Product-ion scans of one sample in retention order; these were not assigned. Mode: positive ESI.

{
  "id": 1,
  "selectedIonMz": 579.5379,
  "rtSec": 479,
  "mz_array": [92.9852, 232.2263, 235.0558, 261.1862, 273.2208, 301.2280, 301.2666, 302.2310, 302.2697, 303.2730, 321.1346, 327.3251, 340.3654, 446.8115, 453.9206, 490.1362, 555.9797, 577.5342],
  "intensity_array": [6, 7, 6, 6, 10, 17, 100, 8, 16, 9, 6, 9, 8, 8, 6, 6, 7, 8]
}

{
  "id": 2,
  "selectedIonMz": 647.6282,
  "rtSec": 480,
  "mz_array": [211.2097, 233.9067, 234.9551, 335.7651, 343.2953, 344.2977, 347.3031, 347.3636, 351.7810, 353.3545, 353.7063, 361.3132, 373.3251, 395.4377, 427.3750, 507.4461, 645.5930, 645.6326],
  "intensity_array": [15, 15, 12, 12, 100, 33, 12, 14, 14, 15, 12, 52, 16, 13, 13, 12, 16, 19]
}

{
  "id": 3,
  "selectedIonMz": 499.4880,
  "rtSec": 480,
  "mz_array": [99.0148, 124.1153, 155.0504, 173.0704, 179.1623, 184.1278, 200.1236, 202.1505, 213.1435, 214.1677, 219.2691, 291.3068, 343.2929, 343.3116, 361.3070, 385.3892, 395.2952, 485.4667],
  "intensity_array": [75, 84, 67, 70, 70, 73, 66, 81, 73, 66, 67, 66, 81, 72, 73, 100, 66, 91]
}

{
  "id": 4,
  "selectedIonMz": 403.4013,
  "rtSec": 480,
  "mz_array": [107.1171, 119.1239, 131.1190, 155.0603, 207.1305, 213.1639, 228.1284, 229.0914, 287.3287, 299.2073, 305.3291, 317.2994, 319.3465, 343.2984, 359.2793, 385.3830, 401.4212, 403.4043],
  "intensity_array": [40, 29, 27, 29, 30, 31, 29, 27, 28, 26, 26, 37, 29, 91, 29, 42, 100, 51]
}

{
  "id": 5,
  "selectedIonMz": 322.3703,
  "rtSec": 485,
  "mz_array": [91.0795, 98.0031, 109.1347, 115.0426, 119.0499, 123.1172, 130.1113, 161.1797, 171.1597, 173.1210, 193.1416, 205.1216, 221.2187, 225.1827, 227.1794, 235.1260, 241.0473, 264.1799],
  "intensity_array": [76, 88, 79, 79, 69, 69, 78, 100, 69, 72, 86, 71, 91, 72, 76, 71, 72, 74]
}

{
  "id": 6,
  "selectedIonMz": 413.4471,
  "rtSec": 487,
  "mz_array": [61.9161, 99.1117, 113.0312, 127.0821, 147.0492, 150.1364, 153.1000, 163.1187, 196.1368, 221.1447, 223.1948, 233.1645, 233.2223, 273.2339, 301.2698, 313.2930, 329.2935, 369.3178],
  "intensity_array": [38, 33, 100, 34, 36, 38, 35, 32, 32, 35, 32, 34, 37, 32, 36, 36, 32, 38]
}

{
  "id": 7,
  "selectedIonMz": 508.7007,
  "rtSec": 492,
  "mz_array": [104.1365, 166.1425, 179.1251, 221.0086, 240.1612, 259.2180, 367.3990, 369.3397, 375.3390, 401.4331, 410.3354, 423.3517, 435.3367, 447.3981, 451.3586, 501.2684, 506.4863, 508.7010],
  "intensity_array": [6, 5, 8, 6, 6, 5, 5, 6, 5, 7, 5, 8, 5, 7, 6, 6, 5, 100]
}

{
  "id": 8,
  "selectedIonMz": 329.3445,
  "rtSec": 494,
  "mz_array": [99.0720, 107.1163, 109.1363, 163.1924, 179.0904, 181.1554, 184.1278, 207.0904, 210.1552, 221.1980, 223.1800, 229.1668, 252.1144, 253.0286, 289.2890, 300.8623, 315.3150, 317.3258],
  "intensity_array": [91, 100, 89, 79, 88, 79, 80, 91, 98, 98, 82, 86, 82, 84, 95, 89, 80, 80]
}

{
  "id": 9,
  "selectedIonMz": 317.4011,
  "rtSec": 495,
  "mz_array": [106.1194, 111.1206, 124.1530, 128.0984, 137.1353, 164.1524, 167.0494, 167.0880, 173.0005, 175.2067, 179.0984, 187.1272, 213.1930, 221.2247, 226.1036, 261.2151, 271.1683, 290.1427],
  "intensity_array": [81, 100, 86, 70, 64, 71, 65, 65, 64, 76, 62, 70, 62, 59, 75, 65, 78, 64]
}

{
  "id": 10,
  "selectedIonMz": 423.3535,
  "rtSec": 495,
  "mz_array": [99.0135, 99.0265, 148.1543, 153.1033, 155.0591, 156.0658, 157.0695, 162.1769, 163.1975, 171.1162, 177.1432, 193.1848, 201.2321, 227.2064, 261.2151, 363.3852, 403.2897, 423.3530],
  "intensity_array": [6, 6, 5, 5, 7, 6, 7, 6, 11, 7, 6, 5, 6, 6, 5, 6, 6, 100]
}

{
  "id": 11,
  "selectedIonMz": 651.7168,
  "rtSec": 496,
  "mz_array": [109.1321, 117.1422, 145.0934, 164.9644, 223.1681, 250.2658, 278.2908, 335.3198, 336.3240, 337.3293, 337.3815, 338.3326, 339.3916, 340.3987, 343.0625, 345.3139, 644.6799, 649.6079],
  "intensity_array": [11, 6, 7, 6, 6, 6, 12, 100, 18, 7, 8, 9, 85, 18, 6, 7, 6, 6]
}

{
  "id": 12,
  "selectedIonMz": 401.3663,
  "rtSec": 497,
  "mz_array": [123.1349, 127.1136, 141.1146, 175.0434, 181.2154, 209.2213, 234.1930, 251.2902, 281.2993, 291.2865, 299.3155, 300.2895, 300.3163, 303.2493, 317.3329, 318.2484, 345.3188, 401.3676],
  "intensity_array": [31, 34, 31, 33, 34, 29, 29, 41, 100, 34, 31, 30, 31, 29, 36, 31, 29, 73]
}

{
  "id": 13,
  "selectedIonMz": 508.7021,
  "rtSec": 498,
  "mz_array": [104.1369, 115.1110, 123.1636, 133.1117, 175.1013, 179.1624, 205.2584, 248.2007, 261.2023, 319.2825, 348.1022, 353.8523, 375.3351, 423.3521, 423.3918, 442.3167, 506.4930, 508.7013],
  "intensity_array": [11, 6, 8, 6, 7, 6, 6, 7, 7, 6, 6, 6, 7, 10, 9, 6, 11, 100]
}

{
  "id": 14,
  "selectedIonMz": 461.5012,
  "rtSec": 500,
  "mz_array": [107.1121, 149.1420, 163.1644, 208.1028, 250.1934, 293.2738, 299.3153, 301.3390, 331.2867, 356.3633, 357.3882, 415.3813, 435.3556, 441.4741, 443.4816, 444.4883, 453.3658, 461.5023],
  "intensity_array": [37, 37, 40, 39, 34, 37, 44, 40, 34, 36, 59, 39, 73, 36, 73, 54, 59, 100]
}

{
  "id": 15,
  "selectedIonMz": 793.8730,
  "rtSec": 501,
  "mz_array": [176.1274, 181.1367, 192.1901, 220.2342, 221.2426, 222.2478, 236.2341, 250.2527, 251.2539, 266.2534, 339.3909, 403.4560, 406.4094, 407.4214, 408.4306, 413.3147, 423.3505, 493.3186],
  "intensity_array": [21, 19, 19, 20, 76, 34, 53, 100, 30, 45, 37, 30, 28, 20, 21, 23, 24, 32]
}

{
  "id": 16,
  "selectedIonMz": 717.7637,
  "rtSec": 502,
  "mz_array": [204.0369, 250.2551, 292.3643, 333.2757, 335.2857, 339.3894, 340.3947, 401.2417, 401.3657, 402.3698, 417.3311, 423.3516, 435.3446, 440.3221, 445.4493, 453.3653, 632.6326, 717.7553],
  "intensity_array": [24, 18, 21, 29, 28, 100, 26, 20, 82, 49, 22, 26, 27, 19, 19, 19, 20, 21]
}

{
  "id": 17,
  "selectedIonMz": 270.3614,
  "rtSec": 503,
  "mz_array": [102.9347, 105.1048, 114.1201, 118.9559, 121.1419, 133.1071, 136.9723, 147.8492, 154.9881, 177.1830, 185.1096, 193.0168, 194.1876, 197.1808, 208.0684, 211.0297, 229.0463, 265.1514],
  "intensity_array": [16, 18, 17, 66, 18, 25, 100, 17, 16, 16, 16, 34, 16, 16, 15, 40, 18, 19]
}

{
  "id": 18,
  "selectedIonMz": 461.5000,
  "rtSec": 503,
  "mz_array": [122.0726, 123.0819, 142.1000, 231.1962, 294.7379, 309.0546, 313.2974, 333.2605, 339.4049, 377.3431, 399.3739, 417.3350, 423.3487, 435.3527, 436.3632, 453.3652, 459.4899, 461.4942],
  "intensity_array": [29, 33, 27, 29, 30, 24, 35, 25, 25, 24, 26, 32, 32, 28, 24, 45, 73, 100]
}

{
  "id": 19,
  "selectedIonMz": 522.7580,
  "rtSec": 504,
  "mz_array": [107.1203, 124.1220, 165.1409, 185.1556, 229.2421, 230.1532, 245.1501, 250.2245, 266.2610, 267.0899, 279.2749, 336.3672, 436.3492, 450.8725, 458.4398, 461.4322, 520.4644, 522.7592],
  "intensity_array": [28, 21, 19, 21, 20, 19, 20, 20, 18, 23, 20, 18, 26, 17, 17, 18, 26, 100]
}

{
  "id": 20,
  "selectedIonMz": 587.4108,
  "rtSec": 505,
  "mz_array": [98.0879, 123.0797, 252.1935, 256.2462, 272.8623, 289.3450, 291.1676, 313.0006, 333.3005, 376.4311, 431.3300, 482.3615, 511.3749, 516.5123, 527.3788, 529.3937, 530.8785, 587.4104],
  "intensity_array": [17, 17, 17, 17, 19, 18, 17, 18, 26, 18, 17, 17, 24, 21, 24, 17, 17, 100]
}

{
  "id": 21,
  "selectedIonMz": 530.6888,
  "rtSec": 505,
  "mz_array": [119.1205, 135.1588, 151.1199, 159.1669, 181.1417, 181.1661, 226.1485, 247.1613, 333.2569, 358.3748, 367.8722, 403.4056, 431.4665, 456.0138, 469.4711, 469.5099, 471.5312, 527.5446],
  "intensity_array": [56, 62, 59, 79, 67, 68, 67, 56, 59, 75, 78, 58, 58, 59, 100, 68, 59, 80]
}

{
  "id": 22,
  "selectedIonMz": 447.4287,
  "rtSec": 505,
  "mz_array": [95.1143, 123.0775, 139.1237, 157.1194, 163.1161, 193.1737, 237.1447, 277.2260, 282.2934, 321.3344, 331.3193, 337.4048, 349.3809, 378.3522, 403.4336, 445.4572, 445.4853, 447.4268],
  "intensity_array": [30, 37, 26, 31, 29, 27, 32, 26, 26, 26, 27, 28, 27, 37, 34, 36, 41, 100]
}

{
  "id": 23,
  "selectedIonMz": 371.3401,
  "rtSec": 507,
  "mz_array": [99.0047, 111.0116, 113.1314, 119.1209, 121.1386, 135.1555, 137.1423, 156.1106, 181.1152, 193.1239, 196.1368, 202.1106, 211.2357, 253.2820, 309.2405, 315.3185, 317.2726, 371.3394],
  "intensity_array": [33, 20, 16, 26, 18, 36, 19, 25, 19, 20, 18, 16, 18, 16, 16, 16, 16, 100]
}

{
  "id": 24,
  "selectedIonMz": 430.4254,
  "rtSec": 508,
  "mz_array": [109.1300, 151.1273, 160.9650, 175.1935, 208.2062, 221.1448, 233.2223, 246.1484, 261.2795, 263.2744, 273.3031, 311.1967, 318.2652, 345.3077, 355.2878, 415.4112, 427.4788, 430.4256],
  "intensity_array": [45, 56, 47, 49, 45, 49, 47, 51, 48, 47, 57, 48, 100, 49, 46, 52, 73, 63]
}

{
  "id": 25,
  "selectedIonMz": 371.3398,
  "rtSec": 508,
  "mz_array": [93.0946, 105.0987, 107.1141, 109.1323, 127.1091, 141.1005, 147.0492, 154.0829, 163.1543, 165.1409, 169.1061, 218.1124, 226.1934, 241.1463, 303.2458, 356.3993, 369.3383, 371.3422],
  "intensity_array": [22, 31, 17, 22, 16, 17, 17, 20, 19, 21, 16, 17, 16, 17, 17, 16, 29, 100]
}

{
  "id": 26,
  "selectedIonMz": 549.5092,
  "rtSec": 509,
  "mz_array": [119.1328, 123.1548, 158.1065, 208.1373, 225.1471, 304.2528, 373.3826, 377.3012, 437.3456, 458.5464, 489.4693, 490.4695, 546.5461, 547.4708, 547.5484, 547.5821, 547.5935, 549.5115],
  "intensity_array": [19, 19, 24, 22, 30, 27, 20, 25, 52, 19, 68, 45, 23, 19, 43, 29, 33, 100]
}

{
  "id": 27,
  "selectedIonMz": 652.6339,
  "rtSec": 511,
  "mz_array": [225.1409, 234.2569, 235.2541, 252.2722, 253.2712, 276.2830, 355.3591, 359.8307, 371.3481, 372.3447, 377.3700, 445.4056, 446.4114, 461.4323, 630.2418, 650.5862, 650.6218, 652.6347],
  "intensity_array": [10, 62, 16, 100, 15, 15, 14, 10, 28, 13, 16, 39, 19, 11, 10, 10, 10, 67]
}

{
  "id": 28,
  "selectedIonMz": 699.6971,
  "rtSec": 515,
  "mz_array": [117.1293, 199.1871, 215.2206, 244.2440, 244.8853, 255.2149, 273.2747, 309.1705, 345.9257, 352.8197, 357.3318, 375.6707, 417.8815, 419.4047, 453.7172, 456.4049, 540.8032, 646.5917],
  "intensity_array": [64, 75, 100, 75, 64, 75, 64, 66, 96, 74, 94, 79, 68, 65, 74, 66, 70, 71]
}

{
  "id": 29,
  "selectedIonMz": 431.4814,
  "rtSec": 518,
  "mz_array": [111.1479, 121.0981, 123.0709, 125.0574, 155.0802, 159.0364, 191.1264, 209.1868, 245.1906, 295.1413, 315.2479, 333.3150, 345.1118, 359.3363, 371.3538, 385.3854, 429.3976, 431.4793],
  "intensity_array": [34, 55, 35, 40, 37, 34, 38, 41, 42, 33, 42, 44, 34, 33, 37, 34, 37, 100]
}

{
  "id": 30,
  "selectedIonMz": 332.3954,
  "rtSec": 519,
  "mz_array": [95.1124, 107.1198, 131.8242, 140.1587, 148.1180, 166.2041, 176.1591, 178.2151, 215.1009, 229.2000, 237.1908, 248.1699, 249.2466, 252.2693, 277.1932, 291.3374, 313.3000, 330.1465],
  "intensity_array": [74, 97, 90, 64, 67, 59, 59, 72, 66, 33, 100, 64, 46, 54, 59, 69, 44, 46]
}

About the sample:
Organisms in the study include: Acropora, Porites
Instrument: maXis
Preparation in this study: Tissue discs extracted in 70% methanol/30% water; Bruker maXis qTOF, water-acetonitrile gradient with 0.1% formic acid, 0.5 ml/min, positive mode data-dependent MS/MS.
Setting: Vostok island
Extract: 70% methanol
Method: maXis qTOF positive mode
Material: coral or algae tissue disc
Transect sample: E
Dataset: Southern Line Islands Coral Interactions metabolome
